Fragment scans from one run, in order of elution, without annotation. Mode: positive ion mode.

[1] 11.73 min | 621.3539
Peak m/z|relative abundance
109.1014|7
119.0874|8
137.0580|7
161.1314|5
166.0471|6
217.0868|5
229.0854|6
396.2520|10
403.0772|5
403.1884|100
404.1892|18
493.3919|5
495.4041|7
618.4640|7
618.5028|11
619.4449|6
619.5050|9
621.3559|62

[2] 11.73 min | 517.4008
Peak m/z|relative abundance
137.1248|6
177.1241|5
197.0787|7
209.0524|7
229.0948|5
230.1087|5
250.1444|6
259.0905|8
273.0582|8
274.0687|6
292.8294|6
312.1392|5
450.2776|9
514.1453|7
515.2023|6
515.2557|15
515.4464|12
517.4028|100

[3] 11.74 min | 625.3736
Peak m/z|relative abundance
123.0415|2
201.0550|1
203.1810|1
209.0710|1
218.1348|1
223.0925|1
261.1823|1
340.3637|1
376.2572|1
403.1882|2
404.1893|2
496.3978|1
587.3169|1
622.0053|1
622.3514|5
623.3606|8
623.5241|1
625.3738|100

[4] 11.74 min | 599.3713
Peak m/z|relative abundance
161.1333|6
217.1259|5
241.0836|5
249.1472|5
259.0925|4
267.0766|4
307.1288|5
312.3236|6
313.1515|5
325.1424|10
339.1560|8
345.2507|7
353.2136|8
381.2059|100
382.2091|23
440.2371|5
596.6024|5
597.3178|10

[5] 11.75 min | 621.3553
Peak m/z|relative abundance
123.0418|13
161.1345|12
177.1261|15
235.1318|12
283.2107|11
377.2837|11
403.1885|100
404.1926|41
437.3203|11
494.3835|13
495.4010|18
571.3736|23
617.4794|14
618.4980|13
619.4045|14
619.4417|30
619.4982|23
621.3569|94

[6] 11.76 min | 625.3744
Peak m/z|relative abundance
95.0851|1
110.0337|1
147.1151|2
181.0777|1
189.0503|1
201.1728|1
207.9681|1
219.1796|1
231.2168|1
245.0927|1
389.2660|1
403.1873|3
514.7999|1
609.4467|1
622.0330|1
622.3636|1
623.3633|6
625.3749|100

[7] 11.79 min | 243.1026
Peak m/z|relative abundance
128.0617|12
131.0497|33
147.0437|8
159.0448|14
161.0651|7
173.0608|20
175.0415|11
177.0550|8
187.0376|24
188.0735|6
189.0544|91
201.0571|28
203.0697|7
212.0824|6
213.0540|15
214.0601|7
215.0744|9
243.1040|100

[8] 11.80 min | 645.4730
Peak m/z|relative abundance
118.0752|8
119.0890|7
121.0252|8
139.1112|7
151.0738|10
177.0891|7
218.1384|8
257.0859|9
259.0999|8
265.0833|10
313.1414|21
313.2778|9
391.2434|9
399.1555|7
427.2270|7
519.3998|22
643.4488|13
645.4754|100

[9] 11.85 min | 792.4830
Peak m/z|relative abundance
119.0861|13
121.0297|15
121.0993|9
161.1319|8
166.0474|7
172.0744|20
186.0899|9
226.1210|8
312.1989|17
328.1882|10
339.2916|11
380.2638|10
396.2530|36
558.3920|10
615.4929|8
664.6301|12
790.4661|22
792.4824|100

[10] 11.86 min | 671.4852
Peak m/z|relative abundance
123.0392|7
133.0981|9
135.1203|7
221.2256|7
243.1692|13
252.1305|7
313.1435|10
333.2036|14
345.2383|28
346.2412|9
349.1397|29
389.2276|8
492.3120|7
668.3939|12
668.4544|8
669.2717|7
669.4605|11
671.4860|100

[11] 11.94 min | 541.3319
Peak m/z|relative abundance
105.0716|3
161.1328|13
215.0354|4
215.1065|3
229.0454|5
229.0842|7
243.0987|3
257.0804|18
258.0874|4
271.0988|6
281.0839|4
297.1123|15
313.1445|100
314.1484|18
315.1507|4
381.2060|37
382.2090|15
541.3375|28

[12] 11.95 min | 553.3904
Peak m/z|relative abundance
82.0659|3
117.0687|2
203.1029|2
231.2107|5
243.2102|3
260.2387|27
261.2393|6
278.2508|5
338.1071|5
514.4749|3
515.4695|3
532.3846|2
532.4784|22
533.4814|7
534.4771|3
550.6293|26
551.6363|5
553.3893|100

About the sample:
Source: Citrus sinensis
Instrument: maXis 4G
Preparation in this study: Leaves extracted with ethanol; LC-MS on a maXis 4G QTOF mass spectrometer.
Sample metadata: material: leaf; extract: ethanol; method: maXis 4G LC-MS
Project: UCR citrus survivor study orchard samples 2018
